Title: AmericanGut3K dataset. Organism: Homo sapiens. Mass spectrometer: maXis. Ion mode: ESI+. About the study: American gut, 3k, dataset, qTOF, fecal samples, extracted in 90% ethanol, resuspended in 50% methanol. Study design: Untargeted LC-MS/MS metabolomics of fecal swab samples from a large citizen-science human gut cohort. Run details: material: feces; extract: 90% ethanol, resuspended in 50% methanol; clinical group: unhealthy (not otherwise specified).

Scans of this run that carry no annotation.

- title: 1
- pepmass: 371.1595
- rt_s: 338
m/z;Int.
92.055;8
129.031;8
133.100;7
141.091;7
160.057;7
233.040;7
249.180;10
292.198;7
369.106;13
371.163;100
END

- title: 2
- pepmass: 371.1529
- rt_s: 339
m/z;Int.
118.080;54
124.089;67
163.145;58
179.100;73
225.236;100
258.996;56
282.183;56
308.995;92
321.365;73
328.203;56
END

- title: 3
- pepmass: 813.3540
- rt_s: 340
m/z;Int.
137.097;13
145.099;14
167.094;14
184.076;14
251.183;17
371.168;19
753.345;19
809.465;13
811.372;35
813.353;100
END

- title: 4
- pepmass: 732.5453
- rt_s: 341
m/z;Int.
117.091;17
131.074;14
189.115;12
302.153;13
308.258;13
373.225;13
401.177;15
411.260;12
558.745;13
732.551;100
END

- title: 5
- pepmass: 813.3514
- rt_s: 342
m/z;Int.
184.070;11
187.146;8
371.160;11
371.213;9
402.223;8
751.338;8
753.288;10
809.370;12
811.384;22
813.356;100
END

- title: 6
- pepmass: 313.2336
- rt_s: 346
m/z;Int.
97.101;11
111.086;8
173.134;6
177.132;6
208.096;6
257.217;12
279.238;7
293.210;6
300.145;8
313.235;100
END

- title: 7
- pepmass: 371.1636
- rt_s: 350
m/z;Int.
85.028;5
121.100;6
135.114;12
147.113;4
172.010;8
235.103;4
278.976;6
369.249;4
369.317;15
371.162;100
END

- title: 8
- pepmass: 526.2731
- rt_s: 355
m/z;Int.
121.099;17
133.099;40
203.181;50
345.208;45
405.221;65
465.247;85
466.251;25
523.285;51
524.290;29
526.266;100
END

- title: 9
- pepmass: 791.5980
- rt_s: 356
m/z;Int.
133.087;74
161.139;52
175.138;81
385.171;89
455.248;100
505.158;56
612.497;48
617.355;51
693.493;68
773.557;79
END

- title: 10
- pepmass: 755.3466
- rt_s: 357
m/z;Int.
227.185;5
253.194;16
313.217;8
575.278;18
635.298;6
695.333;12
696.328;20
753.364;26
753.496;100
755.347;87
END

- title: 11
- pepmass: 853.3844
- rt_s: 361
m/z;Int.
205.038;11
385.174;13
475.229;15
553.272;13
690.258;11
736.395;13
793.364;11
794.360;16
804.829;15
853.384;100
END

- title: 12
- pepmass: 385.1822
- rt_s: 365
m/z;Int.
77.007;5
109.101;6
133.063;6
170.049;7
175.115;6
266.056;9
296.190;5
315.090;8
327.210;5
385.179;100
END

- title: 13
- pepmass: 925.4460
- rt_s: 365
m/z;Int.
121.104;23
385.184;24
387.198;21
392.148;24
396.226;23
507.289;23
625.324;30
922.018;36
923.436;28
925.447;100
END

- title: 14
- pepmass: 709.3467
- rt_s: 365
m/z;Int.
87.044;76
119.085;81
133.086;100
188.075;55
228.123;54
279.120;54
344.891;55
519.556;54
589.299;75
649.324;52
END

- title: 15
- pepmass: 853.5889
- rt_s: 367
m/z;Int.
176.138;12
184.130;9
185.132;9
287.141;15
613.294;9
725.291;10
749.395;9
796.390;10
849.621;15
853.597;100
END

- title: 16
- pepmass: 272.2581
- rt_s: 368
m/z;Int.
77.007;15
109.099;11
135.006;9
196.133;9
212.219;10
230.226;19
230.251;98
241.804;13
270.229;11
272.261;100
END

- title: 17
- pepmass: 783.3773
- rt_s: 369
m/z;Int.
147.114;11
365.138;10
385.176;17
663.351;15
721.361;16
721.415;10
723.349;16
724.366;26
781.394;55
783.376;100
END

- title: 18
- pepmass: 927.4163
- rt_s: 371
m/z;Int.
159.118;9
305.226;9
385.178;8
425.264;10
507.277;9
627.330;9
749.947;8
867.422;26
925.444;24
927.419;100
END

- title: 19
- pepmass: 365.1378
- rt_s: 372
m/z;Int.
121.016;7
131.089;8
207.091;7
219.080;6
232.063;5
245.103;5
271.239;11
296.135;9
306.323;6
365.133;100
END

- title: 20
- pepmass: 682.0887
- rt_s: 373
m/z;Int.
89.057;63
133.084;87
177.111;26
188.105;23
291.230;40
674.423;30
679.452;34
680.103;44
680.435;30
682.083;100
END

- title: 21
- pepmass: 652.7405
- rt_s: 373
m/z;Int.
89.058;53
133.085;100
144.077;27
166.093;26
177.111;49
221.136;24
451.228;20
650.746;36
651.084;28
652.735;88
END

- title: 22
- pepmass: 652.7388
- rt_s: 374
m/z;Int.
89.059;49
133.085;56
147.081;16
166.090;21
177.112;33
221.137;22
247.204;18
650.756;30
651.085;47
652.730;100
END

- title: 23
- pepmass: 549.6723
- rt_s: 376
m/z;Int.
85.099;25
89.058;94
133.085;100
165.090;23
166.091;38
177.111;89
210.116;27
254.144;24
291.229;37
549.667;29
END

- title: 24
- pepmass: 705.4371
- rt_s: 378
m/z;Int.
89.058;23
133.084;32
177.111;17
221.137;18
243.154;9
247.204;13
265.164;11
694.938;10
702.947;100
703.449;77
END

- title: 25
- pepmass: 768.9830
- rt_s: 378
m/z;Int.
89.058;45
121.065;16
133.085;65
177.112;28
247.207;22
291.235;13
758.007;14
766.511;59
767.009;49
768.987;100
END

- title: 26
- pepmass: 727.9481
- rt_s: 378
m/z;Int.
89.058;37
133.087;24
166.092;14
177.113;27
221.138;20
247.206;13
451.226;12
724.959;100
725.463;90
725.956;50
END

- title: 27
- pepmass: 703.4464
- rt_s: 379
m/z;Int.
89.058;53
133.084;42
177.114;18
247.206;27
291.233;28
694.436;27
700.468;28
700.970;29
701.464;16
703.449;100
END

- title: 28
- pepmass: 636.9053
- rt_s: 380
m/z;Int.
89.057;24
133.085;32
177.111;25
221.142;13
291.229;13
628.395;17
628.894;12
634.435;16
634.924;17
636.907;100
END

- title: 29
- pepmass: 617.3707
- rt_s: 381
m/z;Int.
133.085;14
177.112;12
245.938;10
331.955;8
393.972;9
477.990;9
540.008;17
614.892;24
615.398;14
617.371;100
END

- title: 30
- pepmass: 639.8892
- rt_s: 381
m/z;Int.
89.059;23
133.084;20
291.231;11
519.294;11
628.401;11
636.905;71
637.357;12
637.406;44
637.911;23
639.888;100
END

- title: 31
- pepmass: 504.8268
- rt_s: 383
m/z;Int.
85.099;28
89.060;100
121.061;32
133.085;42
177.112;37
209.118;33
210.115;23
312.210;25
496.314;25
496.819;38
END

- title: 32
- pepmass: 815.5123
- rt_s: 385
m/z;Int.
89.062;2
133.083;3
184.073;5
247.208;2
811.440;2
811.552;9
812.400;3
812.574;2
813.018;3
815.513;100
END

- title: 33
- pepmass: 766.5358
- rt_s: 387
m/z;Int.
89.060;30
133.084;34
177.114;29
247.205;38
291.232;39
317.237;17
763.411;35
764.421;19
764.504;20
766.534;100
END

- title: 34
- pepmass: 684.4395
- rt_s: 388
m/z;Int.
133.082;5
200.106;5
243.119;6
363.174;4
416.275;4
597.323;7
681.452;4
681.494;4
682.352;5
684.439;100
END

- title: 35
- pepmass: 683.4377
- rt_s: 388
m/z;Int.
133.084;2
177.117;3
186.083;2
292.239;3
306.243;2
366.893;2
643.259;2
680.439;2
681.408;2
683.435;100
END

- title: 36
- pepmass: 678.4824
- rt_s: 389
m/z;Int.
87.041;15
89.059;24
165.088;13
177.112;15
247.207;26
248.210;20
291.231;60
292.235;13
661.448;27
678.483;100
END

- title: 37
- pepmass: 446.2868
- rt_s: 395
m/z;Int.
89.055;6
133.083;5
166.092;9
188.102;11
307.184;6
329.260;5
351.204;8
351.702;6
444.333;12
446.287;100
END

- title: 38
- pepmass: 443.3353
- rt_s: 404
m/z;Int.
121.066;4
144.077;5
171.026;5
177.112;4
189.128;4
227.183;4
310.142;4
441.234;5
441.308;7
443.337;100
END

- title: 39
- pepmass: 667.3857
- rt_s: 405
m/z;Int.
325.275;36
377.220;39
487.308;38
547.335;50
607.347;54
608.347;41
663.471;72
664.475;100
665.395;94
665.469;60
END

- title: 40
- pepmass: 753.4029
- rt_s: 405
m/z;Int.
133.085;8
453.302;12
513.320;19
514.324;8
633.383;26
693.384;22
694.375;14
751.428;26
751.522;31
753.411;100
END

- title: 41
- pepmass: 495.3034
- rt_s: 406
m/z;Int.
107.047;26
133.088;25
225.062;25
268.891;28
375.250;60
375.318;27
376.254;34
435.268;100
437.275;32
493.314;33
END

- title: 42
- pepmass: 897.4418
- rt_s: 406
m/z;Int.
145.100;8
336.273;9
395.294;8
516.333;8
597.345;13
657.359;10
837.430;24
895.475;45
895.586;14
897.447;100
END

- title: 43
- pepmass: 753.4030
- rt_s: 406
m/z;Int.
157.129;9
173.135;10
283.264;7
453.299;7
633.359;11
634.357;7
693.388;17
751.436;19
751.526;28
753.404;100
END

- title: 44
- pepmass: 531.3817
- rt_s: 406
m/z;Int.
125.103;4
133.089;4
231.219;4
267.194;3
271.212;7
407.108;5
472.296;4
516.417;4
529.374;6
531.384;100
END

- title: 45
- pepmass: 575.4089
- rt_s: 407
m/z;Int.
89.059;4
161.132;5
199.128;4
265.144;4
357.225;4
362.227;4
497.347;4
571.694;5
572.098;4
575.411;100
END

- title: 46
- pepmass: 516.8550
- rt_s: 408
m/z;Int.
89.058;100
117.090;33
133.083;24
177.113;48
199.128;21
254.142;30
417.239;26
506.364;29
508.329;26
516.851;25
END

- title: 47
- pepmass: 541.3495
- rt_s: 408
m/z;Int.
85.101;6
133.088;12
146.094;9
254.146;10
333.195;9
439.247;11
530.352;22
538.862;14
539.371;16
541.346;100
END

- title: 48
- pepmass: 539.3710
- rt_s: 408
m/z;Int.
89.058;100
133.086;59
166.084;50
254.138;48
271.262;49
386.803;37
439.760;34
530.362;37
530.858;84
533.416;34
END

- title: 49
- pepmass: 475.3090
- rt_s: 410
m/z;Int.
89.059;6
113.133;5
133.087;7
134.087;5
144.078;4
199.127;5
251.047;5
363.173;4
373.220;7
475.307;100
END

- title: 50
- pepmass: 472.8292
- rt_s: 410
m/z;Int.
89.058;88
102.065;31
133.084;100
144.079;55
166.091;33
177.113;46
210.116;34
221.138;33
279.210;27
373.209;34
END

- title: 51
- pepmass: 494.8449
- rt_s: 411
m/z;Int.
89.059;100
133.087;89
144.079;69
166.092;83
210.117;61
375.251;40
395.229;88
395.727;49
486.335;61
493.288;45
END

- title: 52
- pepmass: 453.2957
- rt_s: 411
m/z;Int.
89.057;46
133.085;25
166.089;20
177.114;11
199.126;8
221.140;11
232.130;6
254.149;6
442.812;7
453.292;100
END

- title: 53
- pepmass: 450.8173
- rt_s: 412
m/z;Int.
86.106;32
89.058;100
117.091;39
133.087;80
199.123;32
210.119;30
232.130;45
351.200;96
351.697;33
442.307;51
END

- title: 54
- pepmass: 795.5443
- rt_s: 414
m/z;Int.
89.059;1
177.117;1
184.073;1
255.238;1
736.488;1
791.589;4
792.586;2
793.494;2
793.599;1
795.545;100
END

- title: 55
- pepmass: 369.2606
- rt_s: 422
m/z;Int.
109.095;6
133.099;7
150.136;9
179.176;5
203.180;8
224.151;6
225.153;8
314.263;8
365.846;5
369.262;100
END

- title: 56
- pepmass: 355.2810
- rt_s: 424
m/z;Int.
77.006;8
85.047;6
85.104;3
104.863;3
131.087;5
313.289;6
331.303;11
332.312;5
353.199;5
355.282;100
END

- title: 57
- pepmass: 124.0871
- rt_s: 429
m/z;Int.
123.043;6
123.090;12
124.043;6
124.084;100
END

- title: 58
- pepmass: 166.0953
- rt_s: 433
m/z;Int.
124.086;56
125.069;5
148.087;5
166.096;100
END

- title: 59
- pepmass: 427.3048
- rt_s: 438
m/z;Int.
184.886;5
281.242;6
306.201;8
427.301;100
END

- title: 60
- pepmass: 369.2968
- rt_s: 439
m/z;Int.
83.087;10
84.080;7
89.063;7
121.100;5
124.084;5
193.138;9
240.268;6
261.150;5
287.277;5
369.299;100
END
